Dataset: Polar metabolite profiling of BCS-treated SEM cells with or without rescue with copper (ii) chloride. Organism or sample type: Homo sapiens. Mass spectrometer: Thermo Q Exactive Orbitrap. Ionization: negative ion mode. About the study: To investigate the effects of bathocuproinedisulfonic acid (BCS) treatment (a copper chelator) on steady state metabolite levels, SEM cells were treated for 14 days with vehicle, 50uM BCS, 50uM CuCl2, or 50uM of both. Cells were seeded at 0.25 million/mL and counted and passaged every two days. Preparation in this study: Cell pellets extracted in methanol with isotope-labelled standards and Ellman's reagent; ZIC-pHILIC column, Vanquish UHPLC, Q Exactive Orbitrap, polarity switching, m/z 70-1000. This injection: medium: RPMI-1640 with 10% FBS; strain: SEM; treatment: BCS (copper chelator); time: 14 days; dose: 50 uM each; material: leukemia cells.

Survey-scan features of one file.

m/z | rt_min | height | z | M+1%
261.041 | 2.76 | 1.9e5 | 1 | 10
233.972 | 2.76 | 1.0e5 | - | -
101.061 | 2.78 | 8.7e5 | - | -
335.041 | 2.78 | 3.4e5 | - | -
194.046 | 2.78 | 2.8e5 | - | -
549.969 | 2.78 | 2.8e5 | 1 | 23
109.029 | 2.78 | 2.6e5 | - | -
492.876 | 2.78 | 1.9e5 | - | -
284.024 | 2.78 | 1.9e5 | - | -
98.025 | 2.78 | 1.7e5 | - | -
150.990 | 2.78 | 1.3e5 | - | -
141.056 | 2.78 | 1.1e5 | - | -
118.041 | 2.78 | 1.0e5 | - | -
148.040 | 2.78 | 9.9e4 | - | -
209.009 | 2.81 | 3.2e5 | - | -
297.062 | 2.81 | 2.6e5 | 1 | 17
364.061 | 2.81 | 2.3e5 | - | -
578.127 | 2.81 | 1.1e5 | - | -
197.046 | 2.81 | 1.1e5 | - | -
111.045 | 2.81 | 1.1e5 | - | -
260.029 | 2.83 | 8.0e5 | - | -
549.950 | 2.83 | 3.4e5 | 1 | 25
413.942 | 2.83 | 1.9e5 | 1 | 13
429.022 | 2.83 | 1.8e5 | 1 | 24
154.947 | 2.83 | 1.4e5 | - | -
153.979 | 2.83 | 1.2e5 | - | -
490.881 | 2.85 | 7.9e5 | 1 | 23
306.968 | 2.85 | 1.4e5 | 1 | 34
247.046 | 2.85 | 1.0e5 | - | -
519.069 | 2.86 | 7.7e5 | 1 | 30
149.024 | 2.86 | 4.7e5 | - | -
198.954 | 2.86 | 3.3e5 | - | -
577.124 | 2.86 | 2.5e5 | - | -
108.996 | 2.86 | 1.5e5 | - | -
194.997 | 2.86 | 1.4e5 | - | -
153.067 | 2.86 | 1.0e5 | - | -
257.067 | 2.86 | 9.6e4 | - | -
167.035 | 2.88 | 2.7e5 | - | -
109.041 | 2.88 | 1.9e5 | - | -
192.013 | 2.88 | 1.8e5 | - | -
339.036 | 2.88 | 1.6e5 | 1 | 27
211.025 | 2.91 | 1.7e6 | 1 | 11
407.002 | 2.91 | 9.5e5 | - | -
178.051 | 2.91 | 3.9e5 | - | -
190.055 | 2.91 | 3.8e5 | - | -
132.012 | 2.91 | 3.4e5 | - | -
102.002 | 2.91 | 3.3e5 | - | -
259.044 | 2.91 | 3.1e5 | - | -
260.530 | 2.91 | 2.5e5 | - | -
197.009 | 2.91 | 2.3e5 | - | -
123.056 | 2.91 | 1.9e5 | - | -
435.014 | 2.91 | 1.7e5 | 1 | 25
442.932 | 2.91 | 1.2e5 | - | -
207.030 | 2.91 | 1.1e5 | - | -
105.019 | 2.91 | 1.0e5 | - | -
409.151 | 2.93 | 1.2e5 | 1 | 18
353.049 | 2.93 | 1.2e6 | 1 | 18
222.982 | 2.93 | 9.2e5 | 1 | 12
192.067 | 2.93 | 4.2e5 | - | -
366.970 | 2.93 | 3.2e5 | - | -
313.057 | 2.93 | 2.5e5 | 1 | 19
182.046 | 2.93 | 2.2e5 | - | -
255.051 | 2.93 | 2.1e5 | - | -
169.026 | 2.93 | 1.7e5 | - | -
223.028 | 2.93 | 1.4e5 | - | -
139.040 | 2.93 | 1.2e5 | - | -
283.046 | 2.93 | 1.2e5 | - | -
151.051 | 2.93 | 1.0e5 | - | -
180.038 | 2.93 | 1.0e5 | - | -
185.009 | 2.93 | 1.0e5 | - | -
415.007 | 2.95 | 4.8e5 | 1 | 22
165.019 | 2.96 | 1.1e6 | 1 | 12
113.024 | 2.96 | 2.1e5 | - | -
371.017 | 2.96 | 1.8e5 | - | -
161.989 | 2.96 | 1.6e5 | - | -
120.999 | 2.98 | 4.3e5 | - | -
157.051 | 2.98 | 1.7e5 | - | -
113.036 | 2.98 | 1.6e5 | - | -
125.024 | 2.98 | 1.5e5 | - | -
185.046 | 2.98 | 1.4e5 | - | -
186.114 | 2.98 | 1.1e5 | - | -
199.072 | 2.98 | 1.0e5 | - | -
189.041 | 2.98 | 1.0e5 | - | -
166.054 | 3.01 | 1.6e6 | 1 | 7
164.989 | 3.01 | 6.8e5 | - | -
446.971 | 3.01 | 3.6e5 | 1 | 15
150.002 | 3.01 | 2.1e5 | - | -
133.087 | 3.01 | 2.0e5 | - | -
444.973 | 3.01 | 1.9e5 | - | -
164.072 | 3.01 | 9.9e4 | - | -
183.012 | 3.03 | 2.8e5 | - | -
116.928 | 3.03 | 1.9e5 | - | -
176.039 | 3.03 | 1.3e5 | - | -
396.947 | 3.03 | 1.2e5 | - | -
181.014 | 3.03 | 1.1e5 | - | -
197.020 | 3.06 | 3.9e5 | - | -
258.921 | 3.06 | 3.7e5 | - | -
137.024 | 3.06 | 3.0e5 | - | -
298.914 | 3.06 | 1.9e5 | - | -
111.004 | 3.06 | 1.7e5 | - | -
197.958 | 3.06 | 9.6e4 | - | -
91.022 | 3.08 | 1.9e6 | - | -
536.095 | 3.08 | 1.7e5 | - | -
276.932 | 3.10 | 1.7e5 | - | -
200.002 | 3.11 | 2.6e5 | - | -
541.050 | 3.11 | 2.1e5 | - | -
209.057 | 3.11 | 1.6e5 | - | -
309.062 | 3.13 | 2.6e5 | - | -
397.947 | 3.13 | 4.6e5 | - | -
120.999 | 3.13 | 4.2e5 | - | -
480.891 | 3.13 | 3.7e5 | - | -
172.958 | 3.13 | 3.3e5 | - | -
408.005 | 3.13 | 1.9e5 | - | -
122.025 | 3.13 | 1.4e5 | - | -
285.025 | 3.13 | 1.1e5 | - | -
271.046 | 3.13 | 9.8e4 | - | -
141.019 | 3.16 | 2.3e5 | - | -
257.925 | 3.16 | 1.0e5 | - | -
170.028 | 3.16 | 9.8e4 | - | -
211.061 | 3.18 | 5.0e5 | - | -
199.025 | 3.18 | 2.2e5 | - | -
159.066 | 3.18 | 1.8e5 | - | -
243.992 | 3.18 | 1.5e5 | - | -
99.045 | 3.18 | 1.3e5 | - | -
447.015 | 3.18 | 9.9e4 | - | -
243.051 | 3.20 | 2.1e5 | - | -
166.054 | 3.21 | 1.6e6 | - | -
742.955 | 3.21 | 2.7e5 | - | -
370.973 | 3.21 | 1.6e5 | - | -
143.035 | 3.21 | 1.4e5 | - | -
131.035 | 3.21 | 1.3e5 | - | -
269.030 | 3.21 | 1.3e5 | - | -
149.010 | 3.21 | 1.1e5 | - | -
183.066 | 3.21 | 9.7e4 | - | -
287.041 | 3.23 | 3.7e5 | - | -
163.062 | 3.23 | 1.4e5 | - | -
220.936 | 3.23 | 1.2e5 | - | -
167.994 | 3.26 | 1.0e6 | - | -
204.981 | 3.26 | 6.4e5 | - | -
120.999 | 3.26 | 4.4e5 | - | -
166.999 | 3.26 | 4.3e5 | - | -
235.025 | 3.26 | 1.5e5 | - | -
348.978 | 3.28 | 2.1e5 | - | -
186.004 | 3.28 | 1.7e5 | - | -
394.976 | 3.28 | 1.4e5 | - | -
346.980 | 3.28 | 1.2e5 | - | -
154.015 | 3.28 | 1.0e5 | - | -
427.032 | 3.30 | 1.6e5 | - | -
275.041 | 3.30 | 1.4e5 | - | -
458.842 | 3.30 | 1.4e5 | - | -
488.911 | 3.30 | 1.0e5 | - | -
257.030 | 3.30 | 2.9e5 | - | -
204.977 | 3.30 | 1.5e5 | - | -
155.071 | 3.30 | 1.4e5 | - | -
375.939 | 3.30 | 1.3e5 | - | -
319.970 | 3.32 | 1.4e6 | 1 | 15
411.963 | 3.33 | 1.2e6 | - | -
453.991 | 3.33 | 5.5e5 | 1 | 25
171.030 | 3.33 | 3.8e5 | - | -
262.018 | 3.33 | 2.8e5 | - | -
183.030 | 3.33 | 2.4e5 | - | -
574.919 | 3.33 | 1.4e5 | - | -
200.174 | 3.33 | 1.3e5 | - | -
431.258 | 3.33 | 1.3e5 | - | -
115.003 | 3.33 | 1.2e5 | - | -
261.980 | 3.33 | 1.1e5 | - | -
106.995 | 3.33 | 1.0e5 | - | -
117.019 | 3.35 | 7.1e5 | - | -
426.961 | 3.35 | 5.1e5 | - | -
135.030 | 3.35 | 4.8e5 | - | -
168.030 | 3.35 | 3.8e5 | - | -
192.030 | 3.35 | 2.2e5 | - | -
147.030 | 3.35 | 2.0e5 | - | -
151.051 | 3.35 | 9.9e4 | - | -
552.934 | 3.37 | 7.5e5 | 1 | 25
382.973 | 3.37 | 5.4e5 | - | -
371.065 | 3.37 | 1.1e5 | - | -
448.919 | 3.38 | 8.5e5 | - | -
161.009 | 3.38 | 5.1e5 | - | -
290.979 | 3.38 | 3.9e5 | - | -
139.051 | 3.38 | 3.7e5 | - | -
213.041 | 3.38 | 2.8e5 | - | -
383.967 | 3.38 | 2.7e5 | - | -
153.988 | 3.38 | 2.7e5 | - | -
239.020 | 3.38 | 2.3e5 | - | -
96.970 | 3.38 | 1.8e5 | - | -
194.989 | 3.38 | 1.7e5 | - | -
526.861 | 3.38 | 1.7e5 | - | -
126.989 | 3.38 | 1.4e5 | - | -
171.988 | 3.38 | 1.3e5 | - | -
91.022 | 3.40 | 2.1e6 | - | -
89.024 | 3.40 | 1.2e6 | - | -
876.870 | 3.40 | 1.1e6 | - | -
412.956 | 3.40 | 8.1e5 | 1 | 20
179.035 | 3.40 | 6.7e5 | - | -
886.860 | 3.40 | 6.1e5 | 1 | 46
878.867 | 3.40 | 3.3e5 | - | -
96.977 | 3.40 | 2.8e5 | - | -
71.014 | 3.40 | 1.9e5 | - | -
131.035 | 3.40 | 1.9e5 | - | -
393.988 | 3.40 | 1.4e5 | - | -
608.890 | 3.40 | 1.2e5 | - | -
166.015 | 3.40 | 1.1e5 | - | -
504.915 | 3.40 | 1.0e5 | - | -
427.172 | 3.42 | 5.3e5 | - | -
584.910 | 3.42 | 1.8e5 | - | -
213.467 | 3.43 | 2.4e5 | - | -
106.996 | 3.43 | 2.3e5 | - | -
169.087 | 3.43 | 2.3e5 | - | -
161.046 | 3.43 | 2.1e5 | - | -
169.000 | 3.43 | 2.0e5 | - | -
414.919 | 3.43 | 1.9e5 | - | -
449.921 | 3.43 | 1.9e5 | - | -
249.171 | 3.43 | 1.7e5 | - | -
344.979 | 3.45 | 1.5e5 | - | -
87.045 | 3.45 | 7.9e5 | - | -
251.020 | 3.45 | 4.7e5 | - | -
216.933 | 3.45 | 4.6e5 | - | -
877.871 | 3.45 | 3.7e5 | - | -
185.112 | 3.45 | 3.5e5 | - | -
177.997 | 3.45 | 2.6e5 | - | -
422.687 | 3.45 | 2.5e5 | - | -
404.930 | 3.45 | 1.8e5 | - | -
426.913 | 3.48 | 2.0e6 | - | -
87.009 | 3.48 | 2.7e5 | - | -
295.963 | 3.48 | 2.4e5 | - | -
164.035 | 3.48 | 2.1e5 | - | -
127.968 | 3.48 | 1.9e5 | - | -
184.893 | 3.48 | 1.8e5 | - | -
150.986 | 3.48 | 1.7e5 | - | -
113.024 | 3.48 | 1.1e5 | - | -
426.985 | 3.50 | 1.2e6 | - | -
855.891 | 3.50 | 1.6e6 | 1 | 85
138.968 | 3.50 | 8.9e5 | - | -
427.172 | 3.50 | 8.1e5 | - | -
153.988 | 3.50 | 4.0e5 | - | -
95.980 | 3.50 | 3.8e5 | - | -
83.991 | 3.50 | 3.0e5 | - | -
157.962 | 3.50 | 2.6e5 | - | -
109.041 | 3.50 | 2.5e5 | - | -
888.856 | 3.50 | 2.5e5 | - | -
363.109 | 3.50 | 2.5e5 | - | -
165.056 | 3.50 | 2.5e5 | - | -
431.257 | 3.50 | 2.3e5 | - | -
428.012 | 3.50 | 2.2e5 | - | -
137.007 | 3.50 | 2.0e5 | - | -
84.975 | 3.50 | 1.8e5 | - | -
464.893 | 3.50 | 1.7e5 | - | -
301.995 | 3.50 | 1.1e5 | - | -
151.963 | 3.53 | 9.9e5 | - | -
187.960 | 3.53 | 4.9e5 | - | -
192.030 | 3.53 | 3.0e5 | - | -
199.960 | 3.53 | 2.3e5 | - | -
152.971 | 3.55 | 1.4e6 | - | -
139.989 | 3.55 | 8.9e5 | - | -
392.986 | 3.55 | 7.8e5 | - | -
106.736 | 3.55 | 6.2e5 | - | -
76.970 | 3.55 | 4.7e5 | - | -
520.963 | 3.55 | 4.5e5 | - | -
128.035 | 3.55 | 4.0e5 | - | -
213.963 | 3.55 | 2.4e5 | - | -
280.983 | 3.55 | 2.4e5 | - | -
241.217 | 3.55 | 2.4e5 | - | -
94.990 | 3.55 | 2.3e5 | - | -
430.930 | 3.57 | 1.9e6 | - | -
400.948 | 3.57 | 1.5e5 | - | -
73.029 | 3.57 | 4.5e5 | - | -
108.975 | 3.57 | 4.1e5 | - | -
136.994 | 3.57 | 3.4e5 | - | -
431.250 | 3.57 | 3.2e5 | - | -
299.041 | 3.57 | 2.6e5 | - | -
169.008 | 3.57 | 2.4e5 | - | -
106.995 | 3.57 | 2.1e5 | - | -
462.901 | 3.59 | 3.8e5 | - | -
274.984 | 3.60 | 6.5e5 | - | -
109.983 | 3.60 | 4.6e5 | - | -
231.954 | 3.60 | 4.2e5 | - | -
230.962 | 3.60 | 3.6e5 | - | -
167.958 | 3.60 | 3.1e5 | - | -
91.437 | 3.60 | 2.4e5 | - | -
426.961 | 3.62 | 1.2e6 | - | -
426.976 | 3.62 | 8.0e5 | - | -
153.988 | 3.62 | 6.5e5 | - | -
101.024 | 3.62 | 6.2e5 | - | -
260.923 | 3.62 | 5.7e5 | - | -
92.998 | 3.62 | 3.8e5 | - | -
844.898 | 3.65 | 1.1e6 | - | -
229.954 | 3.65 | 1.1e6 | - | -
141.955 | 3.65 | 8.5e5 | - | -
398.805 | 3.65 | 4.6e5 | - | -
143.958 | 3.65 | 4.1e5 | - | -
140.971 | 3.65 | 3.4e5 | - | -
116.964 | 3.65 | 3.2e5 | - | -
263.955 | 3.65 | 1.9e5 | - | -
294.960 | 3.67 | 2.0e6 | - | -
128.964 | 3.67 | 1.4e6 | - | -
200.956 | 3.67 | 1.1e6 | - | -
384.944 | 3.67 | 7.1e5 | - | -
113.960 | 3.67 | 6.6e5 | - | -
367.971 | 3.67 | 5.8e5 | - | -
291.949 | 3.67 | 5.0e5 | - | -
172.954 | 3.67 | 4.9e5 | - | -
125.997 | 3.67 | 2.7e5 | - | -
106.995 | 3.70 | 8.8e5 | - | -
426.708 | 3.70 | 6.5e5 | - | -
143.966 | 3.70 | 5.5e5 | - | -
427.179 | 3.70 | 5.1e5 | - | -
111.986 | 3.70 | 4.2e5 | - | -
297.048 | 3.70 | 3.6e5 | - | -
127.971 | 3.72 | 1.0e6 | - | -
156.966 | 3.72 | 1.0e6 | - | -
87.996 | 3.72 | 7.3e5 | - | -
395.051 | 3.74 | 7.8e5 | - | -
92.014 | 3.74 | 8.6e5 | - | -
302.966 | 3.77 | 6.7e5 | - | -
277.990 | 3.79 | 1.4e6 | - | -
391.179 | 3.79 | 1.3e6 | - | -
115.040 | 3.79 | 9.3e5 | - | -
153.988 | 3.82 | 1.6e6 | - | -
261.958 | 3.82 | 1.3e6 | - | -
202.987 | 3.82 | 8.6e5 | - | -
812.923 | 3.84 | 1.8e6 | - | -
167.005 | 3.84 | 1.5e6 | - | -
157.123 | 3.84 | 1.4e6 | - | -
259.970 | 3.87 | 1.5e6 | - | -
200.013 | 3.87 | 1.3e6 | - | -
190.970 | 3.87 | 1.1e6 | - | -
398.809 | 3.87 | 9.6e5 | - | -
78.906 | 3.87 | 6.2e5 | - | -
87.996 | 3.89 | 1.9e6 | - | -
212.965 | 3.89 | 1.8e6 | - | -
230.947 | 3.89 | 1.7e6 | - | -
126.986 | 3.89 | 1.7e6 | - | -
395.995 | 3.89 | 1.6e6 | - | -
176.984 | 3.89 | 9.9e5 | - | -
127.971 | 3.89 | 9.5e5 | - | -
184.023 | 3.89 | 8.6e5 | - | -
353.975 | 3.91 | 1.6e6 | - | -
207.982 | 3.91 | 1.4e6 | - | -
200.956 | 3.91 | 1.3e6 | - | -
394.880 | 3.93 | 1.7e6 | - | -
395.757 | 3.94 | 9.5e5 | - | -
262.989 | 3.94 | 9.2e5 | - | -
108.003 | 3.94 | 8.4e5 | - | -
170.991 | 3.96 | 1.8e6 | - | -
109.983 | 3.96 | 1.2e6 | - | -
88.107 | 3.96 | 1.1e6 | - | -
306.843 | 3.96 | 8.6e5 | - | -
257.864 | 4.01 | 1.9e6 | - | -
795.942 | 4.01 | 1.4e6 | - | -
88.107 | 4.01 | 1.3e6 | - | -
151.994 | 4.04 | 9.7e5 | - | -
350.953 | 4.05 | 9.2e5 | - | -
226.008 | 4.06 | 2.0e6 | - | -
189.979 | 4.06 | 1.7e6 | - | -
255.983 | 4.06 | 1.5e6 | - | -
94.996 | 4.06 | 1.3e6 | - | -
294.961 | 4.08 | 1.9e6 | - | -
307.128 | 4.08 | 1.3e6 | - | -
241.975 | 4.08 | 1.3e6 | - | -
396.175 | 4.08 | 1.1e6 | - | -
303.957 | 4.10 | 9.4e5 | - | -
164.018 | 4.11 | 2.0e6 | - | -
260.007 | 4.11 | 1.7e6 | - | -
154.995 | 4.11 | 1.4e6 | - | -
258.027 | 4.13 | 1.9e6 | - | -
236.969 | 4.16 | 1.4e6 | - | -
247.977 | 4.16 | 1.3e6 | - | -
184.023 | 4.18 | 2.0e6 | - | -
109.983 | 4.18 | 1.8e6 | - | -
153.007 | 4.18 | 1.7e6 | - | -
228.008 | 4.18 | 1.6e6 | - | -
212.018 | 4.21 | 2.1e6 | - | -
229.974 | 4.21 | 1.2e6 | - | -
168.045 | 4.23 | 1.8e6 | - | -
126.986 | 4.23 | 1.7e6 | - | -
260.095 | 4.23 | 1.2e6 | - | -
154.995 | 4.25 | 1.9e6 | - | -
273.965 | 4.27 | 5.6e5 | - | -
824.911 | 4.28 | 2.0e6 | - | -
398.808 | 4.33 | 2.1e6 | - | -
153.007 | 4.33 | 1.4e6 | - | -
229.974 | 4.33 | 1.3e6 | - | -
325.998 | 4.35 | 2.0e6 | - | -
138.942 | 4.35 | 1.9e6 | - | -
236.969 | 4.38 | 1.8e6 | - | -
88.106 | 4.42 | 2.0e6 | - | -
205.982 | 4.45 | 1.9e6 | - | -
229.016 | 4.47 | 1.8e6 | - | -
247.977 | 4.47 | 1.8e6 | - | -
78.906 | 4.47 | 1.6e6 | - | -
258.026 | 4.49 | 1.9e6 | - | -
259.095 | 4.50 | 1.4e6 | - | -
307.128 | 4.50 | 1.4e6 | - | -
241.974 | 4.55 | 1.7e6 | - | -
367.008 | 4.57 | 1.9e6 | - | -
398.802 | 4.59 | 2.0e6 | - | -
168.045 | 4.59 | 1.9e6 | - | -
380.986 | 4.59 | 1.9e6 | - | -
259.949 | 4.64 | 9.5e5 | - | -
